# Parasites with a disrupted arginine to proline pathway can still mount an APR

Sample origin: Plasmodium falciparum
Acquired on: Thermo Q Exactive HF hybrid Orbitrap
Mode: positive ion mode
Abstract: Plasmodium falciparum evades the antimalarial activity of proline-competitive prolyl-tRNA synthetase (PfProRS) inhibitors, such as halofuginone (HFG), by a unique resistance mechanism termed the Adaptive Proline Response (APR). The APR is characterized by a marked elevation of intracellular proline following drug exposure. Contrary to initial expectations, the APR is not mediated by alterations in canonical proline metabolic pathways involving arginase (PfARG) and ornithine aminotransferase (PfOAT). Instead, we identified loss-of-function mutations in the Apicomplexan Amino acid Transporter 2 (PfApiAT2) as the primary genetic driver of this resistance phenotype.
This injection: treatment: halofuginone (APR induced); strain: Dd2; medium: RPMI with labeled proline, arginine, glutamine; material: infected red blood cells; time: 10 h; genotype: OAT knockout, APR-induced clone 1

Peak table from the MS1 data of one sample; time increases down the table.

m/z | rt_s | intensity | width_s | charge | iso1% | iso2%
336.053 | 133 | 6.6e5 | 13 | - | - | -
501.054 | 133 | 4.3e5 | 12 | - | - | -
717.060 | 134 | 3.9e5 | 12 | - | - | -
100.076 | 134 | 2.7e6 | 2 | - | - | -
125.090 | 135 | 1.3e6 | 6 | - | - | -
100.076 | 137 | 2.7e6 | 4 | - | - | -
196.170 | 139 | 2.6e6 | 2 | - | - | -
196.170 | 139 | 2.7e6 | 2 | - | - | -
199.189 | 139 | 5.7e5 | 4 | - | - | -
460.269 | 142 | 1.1e6 | 11 | 1 | 26 | -
196.170 | 144 | 2.9e6 | 3 | - | - | -
100.076 | 144 | 3.0e6 | 7 | - | - | -
250.988 | 146 | 3.2e6 | 31 | - | - | -
100.076 | 146 | 3.0e6 | 2 | - | - | -
196.170 | 147 | 2.9e6 | 3 | - | - | -
195.088 | 147 | 2.2e6 | 4 | - | - | -
163.133 | 148 | 1.0e6 | 4 | - | - | -
153.077 | 148 | 7.0e5 | 5 | - | - | -
100.076 | 149 | 2.9e6 | 3 | - | - | -
153.077 | 149 | 1.0e6 | 15 | - | - | -
102.128 | 150 | 3.2e6 | 5 | 1 | 7 | -
199.181 | 151 | 9.3e5 | 2 | 1 | 13 | -
448.232 | 151 | 6.7e5 | 3 | 1 | 25 | -
183.078 | 151 | 4.8e5 | 3 | - | - | -
301.118 | 151 | 1.8e6 | 4 | 1 | 16 | -
172.170 | 151 | 9.5e5 | 2 | 1 | 10 | -
681.649 | 151 | 9.3e5 | 2 | 1 | 48 | 13
326.305 | 151 | 6.6e5 | 2 | 1 | 21 | -
315.133 | 151 | 6.2e5 | 2 | 1 | 17 | -
256.227 | 151 | 5.2e5 | 2 | 1 | 16 | -
300.289 | 151 | 1.6e6 | 2 | 1 | 16 | -
211.169 | 151 | 1.1e6 | 2 | 1 | 11 | -
333.144 | 151 | 1.0e6 | 6 | 1 | 21 | -
193.159 | 151 | 9.4e5 | 2 | 1 | 13 | -
328.320 | 151 | 7.1e5 | 2 | 1 | 18 | -
175.148 | 151 | 6.0e5 | 2 | 1 | 12 | -
377.170 | 151 | 4.4e5 | 2 | 1 | 20 | -
273.253 | 151 | 4.4e5 | 2 | 1 | 13 | -
95.085 | 151 | 4.1e5 | 3 | - | - | -
242.211 | 151 | 3.6e5 | 2 | - | - | -
131.107 | 151 | 3.4e5 | 3 | - | - | -
200.165 | 152 | 9.5e5 | 3 | 1 | 11 | -
224.186 | 152 | 4.8e5 | 3 | 1 | 13 | -
207.159 | 152 | 2.9e6 | 3 | 1 | 12 | 8
196.170 | 152 | 3.0e6 | 1 | - | - | -
186.222 | 152 | 2.2e6 | 5 | - | - | -
279.093 | 152 | 1.3e6 | 3 | 1 | 18 | -
100.076 | 153 | 3.1e6 | 3 | - | - | -
125.091 | 153 | 1.5e6 | 1 | - | - | -
212.165 | 153 | 6.2e5 | 3 | 1 | 15 | -
230.175 | 153 | 3.6e5 | 3 | 1 | 14 | -
196.170 | 153 | 2.9e6 | 1 | - | - | -
186.222 | 153 | 2.7e6 | 2 | - | - | -
201.233 | 153 | 1.1e6 | 17 | - | - | -
186.149 | 153 | 3.8e5 | 12 | 1 | 15 | -
194.154 | 153 | 3.6e5 | 157 | - | - | -
158.027 | 154 | 8.5e5 | 10 | - | - | -
196.170 | 154 | 2.8e6 | 1 | - | - | -
102.128 | 155 | 2.6e6 | 2 | - | - | -
186.222 | 155 | 2.8e6 | 2 | - | - | -
196.170 | 156 | 2.9e6 | 4 | - | - | -
102.091 | 156 | 4.4e5 | 3 | - | - | -
100.076 | 156 | 3.1e6 | 4 | - | - | -
172.133 | 156 | 1.4e6 | 2 | - | - | -
102.091 | 157 | 4.4e5 | 4 | 1 | 8 | -
109.101 | 157 | 3.7e5 | 8 | - | - | -
186.222 | 158 | 3.0e6 | 2 | - | - | -
100.076 | 158 | 2.9e6 | 2 | - | - | -
102.128 | 158 | 2.4e6 | 5 | - | - | -
172.133 | 158 | 1.7e6 | 4 | 1 | 10 | -
172.152 | 158 | 4.3e5 | 2 | - | - | -
155.107 | 159 | 4.4e5 | 10 | 1 | 12 | -
361.139 | 159 | 4.4e5 | 15 | - | - | -
100.076 | 160 | 3.1e6 | 2 | - | - | -
186.222 | 160 | 3.0e6 | 1 | - | - | -
196.170 | 160 | 2.7e6 | 1 | - | - | -
158.027 | 160 | 7.6e5 | 1 | - | - | -
125.091 | 160 | 1.5e6 | 1 | - | - | -
195.088 | 161 | 1.8e6 | 2 | - | - | -
118.065 | 162 | 4.2e5 | 3 | - | - | -
186.222 | 162 | 3.0e6 | 2 | - | - | -
102.128 | 162 | 2.1e6 | 4 | - | - | -
216.196 | 164 | 5.1e5 | 7 | 1 | 14 | -
170.117 | 164 | 4.5e5 | 12 | 1 | 13 | -
201.233 | 165 | 5.1e5 | 2 | - | - | -
100.076 | 165 | 3.0e6 | 4 | - | - | -
250.987 | 165 | 1.9e6 | 1 | - | - | -
195.088 | 165 | 1.8e6 | 1 | - | - | -
102.128 | 165 | 1.8e6 | 2 | - | - | -
652.152 | 165 | 1.6e6 | 13 | 1 | 38 | 28
697.210 | 165 | 1.1e6 | 13 | 1 | 43 | 28
614.180 | 165 | 7.7e5 | 13 | 1 | 36 | -
651.145 | 165 | 6.8e5 | 14 | - | - | -
153.077 | 165 | 5.9e5 | 12 | - | - | -
667.184 | 165 | 4.9e5 | 13 | 1 | 43 | -
179.128 | 165 | 4.6e5 | 1 | - | - | -
158.027 | 166 | 9.0e5 | 3 | - | - | -
179.128 | 167 | 5.3e5 | 1 | - | - | -
250.987 | 168 | 1.9e6 | 2 | - | - | -
251.185 | 168 | 1.0e6 | 14 | - | - | -
74.096 | 168 | 9.6e5 | 3 | - | - | -
179.128 | 168 | 6.6e5 | 2 | - | - | -
118.065 | 168 | 4.2e5 | 11 | - | - | -
195.088 | 168 | 1.8e6 | 6 | 1 | 10 | -
199.189 | 168 | 5.1e5 | 2 | - | - | -
158.027 | 169 | 7.8e5 | 1 | - | - | -
193.143 | 169 | 5.9e5 | 3 | 1 | 14 | -
102.128 | 170 | 1.6e6 | 16 | - | - | -
172.133 | 170 | 4.3e5 | 3 | - | - | -
158.027 | 170 | 8.6e5 | 1 | - | - | -
158.027 | 171 | 7.5e5 | 1 | - | - | -
100.076 | 172 | 2.8e6 | 2 | - | - | -
250.987 | 172 | 2.4e6 | 4 | - | - | -
195.088 | 173 | 1.7e6 | 1 | - | - | -
356.066 | 173 | 6.8e5 | 20 | 1 | 12 | -
444.056 | 173 | 3.6e5 | 38 | - | - | -
250.987 | 173 | 2.7e6 | 2 | - | - | -
193.143 | 173 | 7.9e5 | 8 | - | - | -
309.226 | 173 | 6.3e5 | 15 | - | - | -
196.170 | 175 | 2.8e6 | 22 | - | - | -
195.088 | 175 | 1.7e6 | 2 | - | - | -
142.123 | 176 | 4.0e5 | 4 | - | - | -
158.027 | 177 | 8.9e5 | 9 | - | - | -
250.987 | 178 | 3.1e6 | 4 | - | - | -
265.003 | 178 | 1.0e6 | 4 | - | - | -
74.096 | 179 | 8.0e5 | 2 | - | - | -
193.143 | 179 | 4.9e5 | 3 | - | - | -
142.123 | 179 | 3.9e5 | 8 | - | - | -
197.173 | 179 | 3.4e5 | 2 | - | - | -
100.076 | 180 | 2.9e6 | 8 | - | - | -
153.077 | 180 | 6.1e5 | 12 | - | - | -
195.088 | 181 | 2.0e6 | 6 | - | - | -
265.003 | 181 | 1.1e6 | 2 | - | - | -
120.045 | 181 | 6.7e5 | 6 | - | - | -
201.232 | 181 | 4.1e5 | 11 | - | - | -
267.097 | 181 | 1.8e6 | 8 | - | - | -
74.060 | 182 | 5.2e5 | 5 | - | - | -
250.987 | 182 | 3.2e6 | 6 | - | - | -
446.053 | 182 | 4.0e5 | 40 | - | - | -
711.068 | 182 | 3.6e5 | 23 | - | - | -
158.027 | 183 | 8.6e5 | 2 | - | - | -
74.096 | 183 | 8.0e5 | 5 | - | - | -
74.060 | 183 | 5.2e5 | 2 | 1 | 5 | -
118.065 | 183 | 4.5e5 | 9 | - | - | -
141.000 | 183 | 3.4e5 | 6 | - | - | -
100.076 | 185 | 2.9e6 | 4 | - | - | -
267.097 | 185 | 2.1e6 | 7 | - | - | -
265.003 | 185 | 1.0e6 | 5 | 1 | 4 | -
338.050 | 185 | 5.8e5 | 40 | - | - | -
199.189 | 185 | 5.2e5 | 17 | - | - | -
340.047 | 185 | 4.9e5 | 39 | - | - | -
713.065 | 185 | 4.1e5 | 23 | - | - | -
192.052 | 185 | 1.2e6 | 5 | - | - | -
165.112 | 185 | 7.3e5 | 11 | 1 | 8 | -
120.045 | 185 | 7.9e5 | 7 | - | - | -
74.060 | 185 | 4.5e5 | 4 | - | - | -
347.123 | 187 | 4.3e5 | 8 | 1 | 19 | -
201.232 | 187 | 4.1e5 | 8 | - | - | -
195.088 | 188 | 1.8e6 | 2 | - | - | -
102.128 | 188 | 1.4e6 | 6 | - | - | -
74.096 | 188 | 7.4e5 | 2 | - | - | -
197.173 | 188 | 4.0e5 | 7 | - | - | -
158.027 | 188 | 9.5e5 | 5 | - | - | -
153.077 | 189 | 5.7e5 | 2 | - | - | -
74.352 | 189 | 6.0e5 | 1 | - | - | -
158.027 | 190 | 7.8e5 | 3 | - | - | -
153.077 | 190 | 5.1e5 | 15 | - | - | -
74.352 | 190 | 8.1e5 | 3 | - | - | -
100.076 | 190 | 2.8e6 | 3 | - | - | -
697.209 | 192 | 1.5e6 | 8 | 1 | 37 | 27
74.463 | 192 | 3.8e5 | 3 | - | - | -
158.027 | 192 | 7.8e5 | 1 | - | - | -
74.096 | 192 | 5.4e5 | 1 | - | - | -
100.076 | 193 | 2.7e6 | 1 | - | - | -
195.088 | 193 | 1.2e6 | 3 | - | - | -
158.027 | 193 | 9.3e5 | 3 | - | - | -
141.000 | 193 | 3.8e5 | 20 | - | - | -
74.352 | 194 | 1.0e6 | 4 | - | - | -
102.128 | 194 | 8.7e5 | 4 | - | - | -
186.221 | 194 | 3.1e6 | 2 | - | - | -
74.096 | 194 | 4.7e5 | 2 | - | - | -
669.152 | 195 | 3.5e5 | 8 | - | - | -
125.091 | 195 | 1.2e6 | 1 | - | - | -
100.075 | 195 | 2.5e6 | 2 | - | - | -
74.096 | 196 | 4.2e5 | 5 | - | - | -
667.184 | 196 | 2.9e6 | 22 | 1 | 39 | -
615.183 | 196 | 1.4e6 | 20 | - | - | -
74.352 | 196 | 1.3e6 | 4 | - | - | -
195.088 | 196 | 1.1e6 | 1 | - | - | -
673.182 | 196 | 1.0e6 | 22 | - | - | -
74.574 | 196 | 4.0e5 | 22 | - | - | -
186.222 | 197 | 3.0e6 | 2 | - | - | -
654.148 | 197 | 2.6e6 | 22 | 1 | 38 | 9
632.170 | 197 | 5.6e5 | 24 | - | - | -
167.293 | 197 | 3.5e5 | 22 | - | - | -
653.141 | 198 | 1.3e6 | 14 | - | - | -
158.027 | 198 | 1.0e6 | 2 | - | - | -
102.128 | 198 | 6.9e5 | 1 | - | - | -
649.149 | 198 | 3.5e5 | 10 | - | - | -
74.352 | 199 | 1.2e6 | 6 | - | - | -
657.202 | 199 | 5.4e5 | 13 | - | - | -
154.042 | 199 | 4.6e5 | 15 | - | - | -
74.463 | 199 | 4.6e5 | 1 | - | - | -
74.574 | 199 | 3.5e5 | 21 | - | - | -
186.222 | 200 | 3.2e6 | 4 | - | - | -
74.096 | 201 | 3.8e5 | 1 | - | - | -
100.076 | 201 | 2.8e6 | 2 | - | - | -
125.091 | 201 | 1.3e6 | 1 | 1 | 3 | -
74.352 | 201 | 1.2e6 | 8 | - | - | -
650.156 | 201 | 5.7e5 | 21 | - | - | -
102.128 | 202 | 8.6e5 | 6 | - | - | -
74.096 | 203 | 3.9e5 | 2 | - | - | -
196.170 | 203 | 2.2e6 | 2 | - | - | -
118.065 | 204 | 4.3e5 | 4 | - | - | -
195.088 | 204 | 1.3e6 | 5 | - | - | -
666.132 | 205 | 6.5e5 | 22 | - | - | -
153.077 | 205 | 4.1e5 | 2 | - | - | -
102.128 | 206 | 9.6e5 | 5 | - | - | -
667.139 | 206 | 6.6e5 | 24 | - | - | -
74.463 | 206 | 4.1e5 | 11 | - | - | -
74.352 | 206 | 7.3e5 | 7 | - | - | -
74.352 | 207 | 1.0e6 | 10 | - | - | -
74.096 | 207 | 5.3e5 | 2 | - | - | -
158.027 | 208 | 8.4e5 | 3 | - | - | -
141.000 | 208 | 3.4e5 | 6 | - | - | -
102.128 | 209 | 9.8e5 | 2 | - | - | -
74.096 | 209 | 5.2e5 | 3 | - | - | -
196.170 | 209 | 2.6e6 | 8 | - | - | -
195.088 | 209 | 1.7e6 | 4 | - | - | -
100.076 | 209 | 2.8e6 | 5 | - | - | -
102.128 | 210 | 1.1e6 | 4 | - | - | -
250.987 | 210 | 5.1e5 | 4 | - | - | -
674.133 | 210 | 5.0e5 | 12 | 1 | 42 | -
153.077 | 210 | 4.6e5 | 4 | - | - | -
195.088 | 210 | 1.5e6 | 1 | - | - | -
158.027 | 210 | 7.5e5 | 1 | - | - | -
195.088 | 211 | 1.4e6 | 1 | - | - | -
153.077 | 212 | 4.9e5 | 4 | - | - | -
703.139 | 212 | 4.8e5 | 12 | - | - | -
250.987 | 213 | 8.3e5 | 3 | 1 | 3 | -
201.232 | 213 | 3.6e5 | 27 | - | - | -
125.090 | 213 | 8.4e5 | 6 | - | - | -
115.095 | 213 | 2.9e6 | 2 | - | - | -
195.088 | 213 | 1.5e6 | 2 | - | - | -
74.096 | 213 | 5.8e5 | 2 | - | - | -
118.065 | 213 | 4.2e5 | 6 | - | - | -
102.128 | 214 | 1.1e6 | 3 | - | - | -
158.027 | 214 | 8.7e5 | 5 | - | - | -
196.170 | 214 | 2.7e6 | 6 | 1 | 13 | -
100.076 | 214 | 2.9e6 | 4 | - | - | -
153.077 | 214 | 5.2e5 | 3 | - | - | -
199.189 | 215 | 5.1e5 | 9 | - | - | -
650.137 | 215 | 4.4e5 | 12 | - | - | -
250.987 | 215 | 1.1e6 | 2 | - | - | -
74.096 | 215 | 6.1e5 | 6 | - | - | -
141.000 | 216 | 3.6e5 | 5 | - | - | -
100.076 | 217 | 2.7e6 | 2 | - | - | -
195.088 | 217 | 1.7e6 | 6 | - | - | -
250.987 | 217 | 1.3e6 | 4 | 1 | 3 | -
102.128 | 217 | 1.1e6 | 7 | - | - | -
125.090 | 219 | 8.4e5 | 2 | - | - | -
158.027 | 219 | 9.4e5 | 2 | - | - | -
100.076 | 219 | 2.5e6 | 2 | - | - | -
118.065 | 220 | 5.0e5 | 11 | - | - | -
250.987 | 221 | 1.4e6 | 3 | - | - | -
158.027 | 221 | 6.3e5 | 1 | - | - | -
195.088 | 221 | 1.6e6 | 3 | - | - | -
125.090 | 222 | 1.0e6 | 3 | - | - | -
100.076 | 222 | 2.8e6 | 12 | - | - | -
227.175 | 222 | 8.1e5 | 11 | 1 | 16 | -
196.170 | 222 | 2.6e6 | 3 | - | - | -
216.085 | 224 | 6.3e5 | 19 | - | - | -
195.088 | 224 | 1.4e6 | 3 | - | - | -
674.197 | 224 | 6.2e5 | 21 | 2 | 62 | -
158.027 | 225 | 9.8e5 | 7 | - | - | -
141.000 | 225 | 3.8e5 | 8 | - | - | -
196.170 | 226 | 2.7e6 | 15 | 1 | 14 | -
153.077 | 226 | 4.9e5 | 10 | 1 | 10 | -
74.096 | 226 | 5.2e5 | 7 | - | - | -
118.065 | 226 | 4.9e5 | 2 | - | - | -
673.695 | 227 | 7.8e5 | 26 | - | - | -
114.094 | 227 | 4.4e5 | 2 | - | - | -
118.065 | 228 | 4.6e5 | 2 | - | - | -
102.128 | 228 | 8.1e5 | 1 | - | - | -
250.987 | 230 | 1.5e6 | 7 | 1 | 3 | -
668.147 | 230 | 1.5e6 | 12 | 1 | 37 | 26
195.088 | 230 | 1.4e6 | 3 | - | - | -
721.150 | 230 | 1.0e6 | 15 | 1 | 43 | 62
118.065 | 230 | 4.3e5 | 1 | - | - | -
123.055 | 230 | 5.1e5 | 1 | - | - | -
115.095 | 231 | 7.7e5 | 2 | - | - | -
158.027 | 232 | 7.7e5 | 1 | - | - | -
123.056 | 232 | 1.2e6 | 2 | - | - | -
102.128 | 232 | 9.2e5 | 8 | - | - | -
199.189 | 233 | 5.0e5 | 21 | - | - | -
100.076 | 233 | 2.7e6 | 2 | - | - | -
158.027 | 234 | 9.4e5 | 6 | - | - | -
118.065 | 234 | 4.4e5 | 5 | - | - | -
100.076 | 234 | 3.0e6 | 5 | - | - | -
195.088 | 234 | 1.4e6 | 3 | - | - | -
151.096 | 236 | 5.0e5 | 2 | - | - | -
123.056 | 236 | 2.4e6 | 10 | 1 | 7 | -
250.987 | 236 | 1.5e6 | 3 | - | - | -
195.088 | 236 | 1.4e6 | 2 | - | - | -
632.170 | 236 | 8.0e5 | 7 | 1 | 34 | 8
102.128 | 236 | 7.8e5 | 20 | - | - | -
685.173 | 236 | 6.5e5 | 7 | 1 | 38 | 31
179.040 | 236 | 3.8e5 | 20 | - | - | -
151.096 | 237 | 8.1e5 | 1 | - | - | -
721.132 | 237 | 6.3e5 | 9 | - | - | -
720.138 | 237 | 4.2e5 | 9 | - | - | -
195.088 | 238 | 1.4e6 | 2 | - | - | -
151.096 | 238 | 1.1e6 | 2 | - | - | -
719.135 | 238 | 1.0e6 | 9 | - | - | -
667.135 | 239 | 6.2e5 | 10 | - | - | -
692.228 | 239 | 6.1e5 | 6 | 1 | 38 | -
745.232 | 239 | 4.6e5 | 7 | 1 | 41 | 31
666.132 | 240 | 1.5e6 | 10 | - | - | -
125.091 | 240 | 1.4e6 | 1 | - | - | -
195.088 | 240 | 1.3e6 | 2 | - | - | -
668.129 | 240 | 4.6e5 | 10 | - | - | -
702.108 | 240 | 3.9e5 | 9 | - | - | -
151.096 | 241 | 1.4e6 | 4 | - | - | -
158.027 | 241 | 8.7e5 | 4 | - | - | -
250.987 | 243 | 1.5e6 | 3 | - | - | -
196.170 | 243 | 2.4e6 | 6 | - | - | -
151.096 | 245 | 1.6e6 | 4 | 1 | 7 | -
179.041 | 245 | 3.9e5 | 8 | - | - | -
197.173 | 245 | 3.7e5 | 16 | - | - | -
158.027 | 245 | 9.0e5 | 1 | - | - | -
100.076 | 246 | 2.5e6 | 3 | - | - | -
125.091 | 246 | 1.2e6 | 1 | - | - | -
158.027 | 248 | 9.0e5 | 4 | - | - | -
199.189 | 248 | 4.4e5 | 4 | - | - | -
666.688 | 248 | 3.7e5 | 14 | - | - | -
187.225 | 248 | 1.8e6 | 2 | - | - | -
114.092 | 248 | 1.6e6 | 11 | - | - | -
179.041 | 248 | 3.9e5 | 2 | - | - | -
196.170 | 248 | 2.3e6 | 5 | - | - | -
179.041 | 249 | 5.0e5 | 4 | - | - | -
194.067 | 249 | 3.5e5 | 12 | 1 | 13 | -
250.988 | 250 | 1.6e6 | 6 | - | - | -
279.093 | 250 | 1.3e6 | 28 | 1 | 20 | -
195.088 | 250 | 1.2e6 | 1 | - | - | -
265.003 | 250 | 7.7e5 | 68 | - | - | -
139.050 | 250 | 6.9e5 | 2 | - | - | -
199.189 | 250 | 4.4e5 | 7 | - | - | -
130.159 | 250 | 4.0e5 | 2 | - | - | -
250.987 | 250 | 1.4e6 | 2 | - | - | -
187.225 | 251 | 2.0e6 | 2 | - | - | -
158.027 | 251 | 8.9e5 | 1 | - | - | -
139.050 | 251 | 1.3e6 | 2 | - | - | -
125.091 | 253 | 1.3e6 | 1 | - | - | -
121.040 | 253 | 1.1e6 | 3 | - | - | -
664.197 | 253 | 4.7e5 | 5 | 1 | 42 | 9
158.027 | 253 | 1.0e6 | 3 | - | - | -
196.170 | 254 | 2.3e6 | 2 | - | - | -
198.185 | 254 | 3.2e6 | 2 | - | - | -
179.041 | 254 | 5.1e5 | 2 | - | - | -
121.040 | 254 | 1.2e6 | 5 | 1 | 7 | -
139.050 | 255 | 1.9e6 | 6 | 1 | 7 | -
179.041 | 255 | 4.3e5 | 1 | - | - | -
198.185 | 256 | 3.2e6 | 3 | 1 | 12 | -
196.170 | 256 | 2.4e6 | 3 | - | - | -
618.155 | 256 | 1.5e6 | 7 | 1 | 40 | 8
654.132 | 256 | 1.1e6 | 7 | 1 | 41 | 32
130.159 | 256 | 8.0e5 | 8 | - | - | -
671.159 | 256 | 7.9e5 | 7 | 1 | 39 | 31
179.041 | 257 | 5.2e5 | 2 | - | - | -
144.081 | 257 | 3.5e5 | 7 | - | - | -
664.161 | 258 | 2.5e6 | 5 | 1 | 38 | -
717.164 | 258 | 1.5e6 | 5 | 1 | 42 | 30
195.123 | 258 | 1.0e6 | 1 | - | - | -
700.137 | 258 | 9.1e5 | 6 | 1 | 39 | 28
118.065 | 258 | 4.6e5 | 10 | - | - | -
195.123 | 259 | 1.8e6 | 2 | - | - | -
102.128 | 259 | 5.2e5 | 8 | - | - | -
74.096 | 259 | 4.6e5 | 2 | - | - | -
100.076 | 260 | 2.4e6 | 2 | - | - | -
196.170 | 260 | 2.2e6 | 4 | - | - | -
195.123 | 260 | 2.3e6 | 1 | - | - | -
158.027 | 260 | 1.0e6 | 4 | - | - | -
250.988 | 261 | 1.3e6 | 2 | - | - | -
179.040 | 261 | 5.2e5 | 2 | - | - | -
195.123 | 261 | 2.4e6 | 1 | - | - | -
125.090 | 263 | 1.1e6 | 2 | - | - | -
118.065 | 263 | 5.3e5 | 4 | - | - | -
703.184 | 263 | 1.5e6 | 4 | 1 | 37 | 26
74.096 | 263 | 3.6e5 | 3 | - | - | -
650.181 | 263 | 3.1e6 | 4 | 1 | 39 | 9
158.027 | 263 | 1.3e6 | 3 | - | - | -
141.000 | 263 | 4.6e5 | 6 | - | - | -
195.123 | 264 | 2.8e6 | 3 | - | - | -
198.185 | 264 | 3.3e6 | 7 | 1 | 14 | 1
100.076 | 264 | 2.6e6 | 4 | - | - | -
196.170 | 264 | 2.3e6 | 3 | - | - | -
250.987 | 265 | 1.3e6 | 4 | - | - | -
125.091 | 265 | 1.2e6 | 1 | - | - | -
177.043 | 265 | 6.7e5 | 46 | - | - | -
298.096 | 265 | 1.8e6 | 7 | 1 | 12 | 5
